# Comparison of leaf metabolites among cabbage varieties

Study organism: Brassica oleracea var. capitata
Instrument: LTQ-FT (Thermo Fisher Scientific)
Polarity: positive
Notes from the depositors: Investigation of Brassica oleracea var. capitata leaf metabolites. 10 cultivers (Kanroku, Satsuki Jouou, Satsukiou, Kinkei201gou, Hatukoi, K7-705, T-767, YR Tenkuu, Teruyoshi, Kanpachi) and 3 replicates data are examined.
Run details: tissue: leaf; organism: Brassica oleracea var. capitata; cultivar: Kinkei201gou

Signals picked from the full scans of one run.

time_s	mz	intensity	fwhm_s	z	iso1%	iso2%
3280	999.292	9.5e3	25	-	-	-
3280	359.753	7.8e3	16	-	-	-
3281	939.603	9.6e3	21	-	-	-
3283	842.673	3.0e4	45	-	-	-
3283	629.194	1.5e4	14	-	-	-
3283	1089.520	9.5e3	18	-	-	-
3283	871.551	7.6e3	16	-	-	-
3285	382.029	2.8e4	64	-	-	-
3287	934.647	2.6e4	25	1	44	-
3289	379.045	1.3e4	25	-	-	-
3289	494.119	9.9e3	11	-	-	-
3289	1319.765	9.8e3	23	-	-	-
3289	1085.694	9.5e3	12	-	-	-
3290	1444.401	1.4e4	9	-	-	-
3290	1134.747	1.3e4	37	-	-	-
3290	726.345	1.1e4	18	-	-	-
3292	844.689	2.6e4	52	1	67	-
3292	873.580	1.6e4	45	-	-	-
3292	540.447	1.2e4	12	-	-	-
3292	716.523	7.5e3	18	-	-	-
3294	843.676	1.5e4	48	-	-	-
3294	1124.797	8.8e3	34	-	-	-
3297	381.035	3.2e4	5	-	-	-
3303	236.177	2.0e4	16	-	-	-
3303	376.051	1.8e4	15	-	-	-
3303	609.223	1.5e4	27	-	-	-
3303	376.020	1.4e4	15	-	-	-
3303	235.186	1.2e4	88	-	-	-
3304	235.184	5.7e4	53	-	-	-
3304	641.271	5.2e4	21	-	-	-
3304	380.022	4.9e4	13	1	21	-
3304	640.287	2.8e4	11	-	-	-
3304	269.813	2.1e4	9	-	-	-
3304	235.173	2.1e4	15	-	-	-
3304	818.897	2.0e4	12	-	-	-
3304	378.016	1.8e4	7	-	-	-
3304	1102.773	1.1e4	20	-	-	-
3306	541.616	5.9e4	13	-	-	-
3306	311.001	5.8e4	6	-	-	-
3306	309.004	4.7e4	8	-	-	-
3306	378.018	4.0e4	12	-	-	-
3306	1080.889	3.8e4	19	-	-	-
3306	1101.633	3.6e4	22	1	82	-
3306	657.266	3.1e4	22	-	-	-
3306	556.608	2.2e4	12	-	-	-
3306	380.041	2.2e4	8	-	-	-
3306	843.456	2.0e4	14	-	-	-
3306	570.325	1.9e4	19	-	-	-
3306	540.964	1.6e4	12	-	-	-
3306	541.267	1.1e4	12	-	-	-
3306	382.035	9.2e3	15	-	-	-
3308	545.944	5.5e4	11	3	88	-
3308	540.956	3.4e4	9	-	-	-
3309	1080.555	4.8e4	17	-	-	-
3309	570.827	2.5e4	14	-	-	-
3309	307.989	1.9e4	6	-	-	-
3309	818.370	1.3e4	14	2	100	-
3311	812.422	3.8e4	19	-	-	-
3311	819.417	3.5e4	19	-	-	-
3311	834.911	2.4e4	19	-	-	-
3311	579.271	1.7e4	17	-	-	-
3312	1114.554	5.2e4	15	2	138	-
3312	311.992	3.4e4	8	-	-	-
3312	1081.222	3.2e4	19	-	-	-
3312	626.279	3.0e4	19	-	-	-
3312	311.988	2.0e4	9	-	-	-
3312	1101.770	1.7e4	22	-	-	-
3312	1123.052	1.2e4	17	-	-	-
3314	1114.483	7.6e3	9	-	-	-
3315	265.954	4.2e4	6	-	-	-
3315	534.937	2.1e4	12	3	53	-
3315	309.986	1.8e4	12	-	-	-
3315	819.919	1.4e4	12	-	-	-
3315	540.931	1.2e4	8	-	-	-
3315	642.276	8.7e3	9	-	-	-
3317	810.340	5.0e4	21	-	-	-
3317	267.951	3.6e4	6	-	-	-
3317	311.999	2.4e4	9	-	-	-
3317	608.275	1.4e4	31	-	-	-
3317	308.977	1.3e4	20	-	-	-
3317	1361.213	1.2e4	11	-	-	-
3320	265.954	4.2e4	5	-	-	-
3320	611.277	8.8e3	15	-	-	-
3326	265.949	9.5e3	8	-	-	-
3327	269.948	1.5e4	14	-	-	-
3329	540.592	1.1e4	18	-	-	-
3329	1115.024	8.4e3	19	-	-	-
3329	611.310	7.6e3	15	-	-	-
3333	267.952	4.2e4	8	-	-	-
3335	553.597	8.6e3	16	-	-	-
3336	810.841	3.6e4	9	1	15	-
3336	377.042	1.9e4	37	-	-	-
3336	811.340	1.7e4	9	-	-	-
3336	1124.654	1.7e4	10	-	-	-
3336	1361.716	1.0e4	15	-	-	-
3336	376.030	9.6e3	21	-	-	-
3336	810.304	9.3e3	34	-	-	-
3336	810.979	8.7e3	13	-	-	-
3338	541.282	3.3e4	10	-	-	-
3338	1362.770	2.1e4	9	-	-	-
3338	545.944	1.8e4	30	-	-	-
3338	540.622	1.1e4	10	-	-	-
3338	533.265	1.1e4	10	-	-	-
3338	381.036	8.5e3	15	-	-	-
3345	310.003	4.9e4	7	-	-	-
3347	570.827	2.5e4	4	-	-	-
3347	818.397	1.8e4	6	-	-	-
3347	312.000	1.5e4	7	-	-	-
3347	310.994	1.4e4	16	-	-	-
3347	1102.777	1.3e4	12	-	-	-
3347	641.289	1.3e4	6	-	-	-
3347	310.008	1.1e4	10	-	-	-
3347	810.807	9.8e3	16	-	-	-
3347	306.980	9.1e3	25	-	-	-
3347	609.325	9.1e3	9	-	-	-
3347	497.747	9.0e3	19	-	-	-
3347	1114.476	8.8e3	10	-	-	-
3347	812.406	8.4e3	19	-	-	-
3347	812.378	7.5e3	13	-	-	-
3348	235.176	3.8e4	10	-	-	-
3348	269.948	1.9e4	33	-	-	-
3350	313.992	1.4e4	16	-	-	-
3350	1336.880	9.6e3	34	-	-	-
3353	541.282	2.4e4	10	-	-	-
3353	379.039	1.6e4	30	-	-	-
3353	818.900	1.4e4	15	-	-	-
3353	541.616	1.0e4	7	-	-	-
3354	810.340	4.1e4	22	1	36	-
3354	312.998	3.4e4	13	-	-	-
3354	308.007	2.6e4	13	-	-	-
3354	307.989	2.4e4	10	-	-	-
3354	1124.724	1.2e4	18	-	-	-
3354	540.596	8.0e3	13	-	-	-
3356	1123.650	3.1e4	12	1	46	-
3356	534.937	1.6e4	30	-	-	-
3356	311.005	9.6e3	6	-	-	-
3356	1360.715	7.9e3	9	2	127	-
3357	265.954	4.8e4	10	-	-	-
3357	642.275	9.1e3	6	-	-	-
3357	1123.053	9.1e3	25	-	-	-
3359	541.281	2.2e4	16	-	-	-
3360	307.989	2.2e4	7	-	-	-
3360	546.279	1.1e4	18	-	-	-
3363	265.951	9.8e3	24	-	-	-
3363	1118.654	7.7e3	49	1	63	-
3363	381.036	7.5e3	21	-	-	-
3365	821.910	1.2e4	51	-	-	-
3365	378.028	7.9e3	22	-	-	-
3366	235.179	5.4e4	24	-	-	-
3366	236.184	4.7e4	7	-	-	-
3366	811.903	2.4e4	10	-	-	-
3366	269.948	1.7e4	9	-	-	-
3366	306.980	1.3e4	31	-	-	-
3369	312.998	2.6e4	11	-	-	-
3377	541.281	2.5e4	18	-	-	-
3377	269.947	1.7e4	11	-	-	-
3377	379.038	1.3e4	9	-	-	-
3377	1335.873	1.2e4	11	-	-	-
3378	626.345	1.3e4	52	-	-	-
3383	309.986	1.7e4	10	-	-	-
3383	269.948	1.6e4	10	-	-	-
3383	310.005	1.3e4	15	-	-	-
3384	1124.722	1.3e4	24	-	-	-
3384	808.407	7.7e3	10	-	-	-
3387	311.992	3.6e4	16	-	-	-
3387	541.617	1.7e4	19	-	-	-
3387	818.871	1.3e4	7	-	-	-
3387	308.997	1.3e4	6	-	-	-
3387	1233.554	1.0e4	28	-	-	-
3387	265.948	8.4e3	12	-	-	-
3390	380.032	3.6e4	25	-	-	-
3390	312.998	3.6e4	18	-	-	-
3390	235.183	3.5e4	6	-	-	-
3390	313.992	1.7e4	18	-	-	-
3390	642.275	1.1e4	22	-	-	-
3391	810.341	4.4e4	16	1	60	-
3391	1124.653	1.9e4	15	-	-	-
3391	610.241	1.7e4	18	-	-	-
3391	811.459	1.5e4	16	-	-	-
3391	835.414	1.4e4	19	-	-	-
3391	546.279	1.2e4	21	-	-	-
3391	1217.521	1.1e4	12	1	70	-
3391	613.276	7.7e3	13	-	-	-
3393	1101.628	3.3e4	49	1	57	-
3393	608.275	2.2e4	22	-	-	-
3394	311.999	3.2e4	7	-	-	-
3394	269.948	2.3e4	10	-	-	-
3394	570.326	2.3e4	16	2	78	-
3394	611.278	1.9e4	10	-	-	-
3394	1361.216	1.5e4	10	2	85	-
3394	611.301	1.3e4	27	-	-	-
3394	306.981	1.3e4	7	-	-	-
3394	1101.555	1.2e4	25	1	85	-
3394	625.266	1.0e4	12	-	-	-
3394	843.457	8.8e3	33	-	-	-
3394	378.028	8.7e3	13	-	-	-
3403	819.399	8.7e3	12	-	-	-
3405	609.229	2.1e4	4	-	-	-
3405	313.992	1.7e4	12	-	-	-
3406	810.340	4.8e4	10	2	80	-
3406	834.409	2.7e4	9	-	-	-
3406	307.989	2.1e4	9	-	-	-
3406	534.937	1.7e4	6	-	-	-
3406	1336.879	1.0e4	22	-	-	-
3406	378.028	9.0e3	9	-	-	-
3408	819.918	1.3e4	6	-	-	-
